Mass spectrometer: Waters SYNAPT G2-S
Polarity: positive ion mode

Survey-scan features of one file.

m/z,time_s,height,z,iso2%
405.114,177,1.4e3,-,-
246.075,177,1.3e3,-,-
123.044,177,1.3e3,-,-
183.065,177,1.1e3,-,-
301.075,177,7.4e2,-,-
217.123,177,6.3e2,-,-
178.086,177,6.1e2,-,-
431.093,177,5.0e2,-,-
467.151,180,1.8e3,-,-
253.142,180,1.1e3,-,-
300.124,180,6.4e2,-,-
414.269,180,6.3e2,-,-
199.076,180,4.8e2,-,-
195.101,185,2.0e3,-,-
475.120,185,1.4e3,-,-
286.107,185,1.4e3,-,-
119.049,185,1.4e3,-,-
374.252,185,1.3e3,-,-
353.120,185,7.5e2,-,-
271.098,185,7.1e2,-,-
252.126,185,6.4e2,-,-
287.146,189,1.6e3,-,-
147.117,189,7.0e2,-,-
337.161,189,6.4e2,-,-
273.112,189,5.1e2,-,-
545.199,194,1.0e3,-,-
261.111,194,7.6e2,-,-
180.102,194,6.7e2,-,-
447.127,194,6.3e2,-,-
201.956,194,6.3e2,-,-
153.023,194,5.8e2,-,-
465.135,194,5.8e2,-,-
273.167,197,1.8e3,-,-
137.096,197,1.7e3,-,-
319.115,197,1.3e3,-,-
277.106,197,9.4e2,-,-
479.148,197,4.1e2,-,-
328.117,197,3.7e2,-,-
229.141,202,1.6e3,-,-
369.116,202,1.2e3,-,-
455.188,202,9.3e2,-,-
473.104,202,7.8e2,-,-
371.167,202,7.2e2,-,-
223.064,202,3.5e2,-,-
316.212,205,2.2e3,-,-
225.043,205,2.1e3,-,-
163.075,205,1.8e3,-,-
203.108,205,1.7e3,-,-
313.106,205,8.9e2,-,-
225.124,205,7.0e2,-,-
152.062,205,6.3e2,-,-
335.145,205,5.4e2,-,-
329.101,205,3.8e2,-,-
129.067,209,2.1e3,-,-
126.971,209,1.4e3,-,-
247.094,209,1.4e3,-,-
309.165,209,5.1e2,-,-
389.117,209,4.6e2,-,-
401.140,214,2.0e3,-,-
115.054,214,1.9e3,-,-
271.151,214,1.3e3,-,-
341.157,214,8.5e2,-,-
115.039,214,5.1e2,-,-
125.096,214,4.5e2,-,-
121.101,214,4.4e2,-,-
295.151,217,2.0e3,-,-
165.055,217,1.9e3,-,-
505.127,217,1.3e3,-,-
421.146,217,1.3e3,-,-
153.054,217,1.1e3,-,-
291.130,217,9.9e2,-,-
305.101,217,7.9e2,-,-
304.115,217,5.1e2,-,-
217.086,222,2.2e3,-,-
189.091,222,1.9e3,-,-
317.135,222,1.1e3,-,-
423.126,225,2.0e3,-,-
443.152,225,1.3e3,-,-
355.172,225,7.5e2,-,-
503.118,225,5.5e2,-,-
408.135,225,5.4e2,-,-
159.081,225,3.8e2,-,-
241.069,230,2.2e3,-,-
275.090,230,7.4e2,-,-
147.081,230,4.7e2,-,-
223.131,234,7.4e2,-,-
171.149,234,6.1e2,-,-
110.009,234,4.2e2,-,-
177.127,234,3.4e2,-,-
471.183,237,2.1e3,-,-
303.081,237,4.0e2,-,-
291.120,242,1.4e3,-,-
281.070,242,9.8e2,-,-
435.125,242,7.8e2,-,-
413.140,245,1.5e3,-,-
273.109,245,1.1e3,-,-
151.112,245,5.4e2,-,-
275.126,250,1.3e3,-,-
159.117,250,9.3e2,-,-
232.997,250,8.8e2,-,-
179.065,250,8.1e2,-,-
143.086,250,7.2e2,-,-
219.138,250,6.6e2,-,-
196.976,250,5.2e2,-,-
201.127,250,2.6e2,-,-
469.202,254,2.1e3,-,-
164.065,254,2.1e3,-,-
354.226,254,1.8e3,-,-
317.099,254,1.6e3,-,-
251.093,254,7.4e2,-,-
281.136,254,5.0e2,-,-
229.086,258,1.8e3,-,-
473.104,258,1.0e3,-,-
138.055,258,8.0e2,-,-
189.127,258,7.8e2,-,-
140.068,262,2.1e3,-,-
301.161,262,2.0e3,-,-
203.070,262,1.6e3,-,-
125.986,262,1.2e3,-,-
163.075,262,1.2e3,-,-
151.922,262,1.2e3,-,-
397.144,262,1.1e3,-,-
273.111,262,9.6e2,-,-
150.915,262,3.7e2,-,-
147.117,265,1.6e3,-,-
193.122,265,1.5e3,-,-
130.966,265,1.3e3,-,-
102.013,265,1.1e3,-,-
184.885,265,5.3e2,-,-
124.965,265,3.5e2,-,-
145.065,265,2.5e2,-,-
307.860,265,2.4e2,-,-
208.944,270,1.5e3,-,-
136.931,270,1.4e3,-,-
192.932,270,3.3e2,-,-
293.134,274,2.2e3,-,-
235.132,274,1.4e3,-,-
521.198,274,1.3e3,-,-
183.116,274,1.1e3,-,-
405.113,274,1.1e3,-,-
318.226,274,8.7e2,-,-
181.932,274,8.5e2,-,-
486.232,274,8.1e2,1,-
237.075,274,7.2e2,-,-
185.132,274,5.4e2,-,-
109.101,274,5.0e2,-,-
205.122,274,4.5e2,-,-
489.135,274,3.6e2,-,-
286.108,274,3.3e2,-,-
277.104,274,3.2e2,-,-
229.141,278,2.1e3,-,-
457.201,278,2.0e3,-,-
191.143,278,1.6e3,-,-
229.086,278,1.4e3,-,-
486.229,278,1.2e3,1,-
309.936,278,8.0e2,-,-
281.172,278,5.3e2,-,-
133.064,278,4.9e2,-,-
261.131,278,2.9e2,-,-
309.083,278,2.8e2,-,-
112.967,278,2.4e2,-,-
191.940,282,1.6e3,-,-
121.065,282,1.3e3,-,-
259.094,282,7.8e2,-,-
166.959,282,6.0e2,-,-
188.938,282,4.1e2,-,-
151.112,282,4.0e2,-,-
124.956,282,3.5e2,-,-
429.112,282,3.4e2,-,-
173.930,282,2.8e2,-,-
245.894,286,2.2e3,-,-
197.081,286,1.0e3,-,-
268.094,286,9.9e2,-,-
192.949,286,9.0e2,-,-
269.909,286,8.7e2,-,-
117.935,286,8.7e2,-,-
138.964,286,7.1e2,-,-
156.890,286,5.7e2,-,-
288.920,286,5.5e2,-,-
213.922,286,3.1e2,-,-
180.101,290,1.5e3,-,-
467.189,290,1.1e3,-,-
287.103,290,5.5e2,-,-
237.934,290,5.4e2,-,-
149.906,290,4.5e2,-,-
207.984,290,3.0e2,-,-
209.116,293,2.2e3,-,-
289.102,293,1.8e3,-,-
112.956,293,1.5e3,-,-
455.187,293,1.1e3,-,-
232.997,293,1.1e3,-,-
370.222,293,1.1e3,-,-
191.107,293,9.4e2,-,-
263.090,293,7.2e2,-,-
371.204,293,6.4e2,-,-
427.157,293,4.7e2,-,-
287.091,293,4.6e2,-,-
110.008,293,4.4e2,-,-
242.078,293,4.3e2,-,-
124.036,293,4.1e2,-,-
270.908,293,3.9e2,-,-
173.096,293,3.6e2,-,-
129.071,293,3.0e2,-,-
216.941,293,2.9e2,-,-
250.899,298,1.3e3,-,-
236.938,298,1.0e3,-,-
421.108,298,5.1e2,-,-
201.887,298,4.4e2,-,-
207.066,298,4.1e2,-,-
187.076,298,3.0e2,-,-
131.049,298,2.8e2,-,-
166.933,298,2.3e2,-,-
134.943,298,2.2e2,-,-
407.129,302,1.7e3,-,-
149.023,302,1.3e3,-,-
131.951,302,5.6e2,-,-
227.884,302,5.1e2,-,-
316.210,302,4.5e2,-,-
222.959,302,4.4e2,-,-
216.938,302,4.1e2,-,-
135.992,302,3.4e2,-,-
139.007,302,3.1e2,-,-
290.857,302,2.9e2,-,-
101.940,302,2.7e2,-,-
299.127,306,2.1e3,-,-
423.127,306,1.5e3,-,-
167.917,306,1.5e3,-,-
407.163,306,1.3e3,-,-
133.065,306,1.1e3,-,-
141.959,306,6.3e2,-,-
192.922,306,4.9e2,-,-
287.916,306,4.8e2,-,-
115.039,306,4.4e2,-,-
321.139,306,4.2e2,-,-
215.125,306,3.6e2,-,-
152.980,306,3.2e2,-,-
129.015,306,2.9e2,-,-
220.934,306,2.0e2,-,-
229.123,310,1.9e3,-,-
123.081,310,1.4e3,-,-
175.075,310,1.3e3,-,-
149.060,310,6.4e2,-,-
263.127,310,4.0e2,-,-
191.932,310,3.5e2,-,-
124.087,310,2.6e2,-,-
163.075,310,2.5e2,-,-
179.070,310,2.3e2,-,-
219.897,310,2.3e2,-,-
533.234,314,1.8e3,-,-
405.115,314,1.2e3,-,-
158.961,314,9.2e2,-,-
114.971,314,8.6e2,-,-
195.069,314,7.4e2,-,-
207.100,314,3.6e2,-,-
239.059,318,1.8e3,-,-
115.054,318,1.5e3,-,-
331.208,318,8.1e2,-,-
269.912,318,7.3e2,-,-
459.127,318,4.2e2,-,-
223.905,318,2.5e2,-,-
203.066,321,1.6e3,-,-
159.076,321,1.3e3,-,-
144.992,321,1.2e3,-,-
273.111,321,5.8e2,-,-
130.008,321,2.7e2,-,-
218.928,326,1.4e3,-,-
214.917,326,1.2e3,-,-
209.939,326,1.2e3,-,-
137.096,326,8.8e2,-,-
286.920,326,8.7e2,-,-
142.966,326,6.5e2,-,-
279.865,326,4.2e2,-,-
173.982,326,3.8e2,-,-
179.917,326,3.6e2,-,-
194.928,326,1.9e2,-,-
425.140,330,1.8e3,-,-
373.148,330,9.1e2,-,-
213.091,330,8.1e2,-,-
305.185,330,7.1e2,-,-
441.105,330,5.8e2,-,-
116.976,330,5.0e2,-,-
287.099,330,4.9e2,-,-
209.927,330,4.9e2,-,-
193.917,330,3.4e2,-,-
107.049,330,3.4e2,-,-
138.991,330,3.3e2,-,-
181.072,334,5.0e2,-,-
246.895,334,3.7e2,-,-
461.143,334,3.6e2,-,-
447.128,338,1.0e3,-,-
159.956,338,7.2e2,-,-
345.188,338,7.2e2,-,-
187.126,342,4.1e2,-,-
363.102,346,2.2e3,-,-
239.090,346,1.5e3,-,-
269.134,346,6.3e2,-,-
115.054,350,2.3e3,-,-
203.107,350,1.6e3,-,-
449.140,350,1.3e3,-,-
423.162,350,1.3e3,-,-
196.976,350,1.3e3,-,-
214.986,350,1.1e3,-,-
152.987,350,8.3e2,-,-
205.085,350,8.3e2,-,-
209.116,350,7.4e2,-,-
383.167,350,6.7e2,-,-
141.018,350,6.6e2,-,-
291.156,350,6.6e2,-,-
289.109,350,6.4e2,-,-
170.996,350,6.0e2,-,-
219.102,350,4.0e2,-,-
225.109,354,1.2e3,-,-
369.151,354,1.1e3,-,-
475.119,354,9.1e2,-,-
488.246,354,8.2e2,-,-
383.133,354,7.6e2,-,-
427.156,358,2.2e3,-,-
279.157,358,2.1e3,-,-
411.198,358,1.8e3,-,-
451.158,358,1.7e3,-,-
203.070,358,1.3e3,-,-
471.219,363,2.2e3,-,-
401.176,363,9.7e2,-,-
433.143,363,9.1e2,-,-
429.173,366,2.1e3,-,-
255.102,366,2.0e3,-,-
109.101,366,1.5e3,-,-
145.064,366,1.2e3,-,-
236.167,366,9.0e2,-,-
185.116,366,5.8e2,-,-
159.080,366,5.3e2,-,-
273.166,366,4.7e2,-,-
189.090,371,2.1e3,-,-
311.145,371,1.9e3,-,-
499.214,371,1.4e3,-,-
165.070,375,2.2e3,-,-
317.210,375,2.2e3,-,-
579.212,375,2.2e3,-,-
311.163,375,1.9e3,-,-
118.065,375,1.9e3,-,-
147.117,378,2.2e3,-,-
197.132,378,2.0e3,-,-
310.141,378,1.6e3,-,-
211.148,378,1.5e3,-,-
514.264,378,1.5e3,-,-
321.132,378,5.5e2,-,-
299.125,383,2.0e3,-,-
441.172,383,1.7e3,-,-
147.080,383,1.5e3,-,-
279.094,383,1.4e3,-,-
525.228,383,1.0e3,-,-
401.214,383,1.0e3,-,-
527.243,383,9.9e2,-,-
163.112,383,9.4e2,-,-
161.059,383,8.5e2,-,-
231.101,387,2.1e3,-,-
152.062,387,1.9e3,-,-
547.252,387,1.8e3,-,-
335.184,387,1.8e3,-,-
349.198,387,1.6e3,-,-
427.193,387,1.6e3,-,-
305.173,387,1.4e3,-,-
205.122,387,1.2e3,-,-
305.211,387,1.2e3,-,-
425.177,387,1.1e3,-,-
363.178,387,1.0e3,-,-
367.173,387,7.7e2,-,-
351.177,387,7.0e2,-,-
351.214,387,5.9e2,-,-
667.364,392,2.2e3,-,-
277.216,392,1.9e3,-,-
135.117,392,1.9e3,-,-
545.229,392,1.7e3,-,-
263.162,392,1.7e3,-,-
237.185,392,1.6e3,-,-
333.206,392,1.3e3,-,-
307.151,392,9.5e2,-,-
121.065,392,9.4e2,-,-
337.163,392,9.1e2,-,-
389.192,392,7.6e2,-,-
314.175,392,6.6e2,-,-
595.346,395,1.8e3,-,-
553.258,395,1.5e3,-,-
531.256,395,1.3e3,-,-
605.289,395,1.1e3,-,-
333.167,395,1.1e3,-,-
339.177,395,1.0e3,-,-
509.234,395,9.6e2,-,-
426.190,395,9.4e2,-,-
337.196,395,6.8e2,-,-
307.189,400,1.6e3,-,-
177.127,400,1.1e3,-,-
207.174,400,1.1e3,-,-
539.283,400,9.1e2,-,-
393.223,400,9.0e2,-,-
347.183,400,7.0e2,-,-
498.171,400,7.0e2,-,-
428.278,400,6.6e2,-,-
321.167,404,2.2e3,-,-
161.132,404,2.2e3,-,-
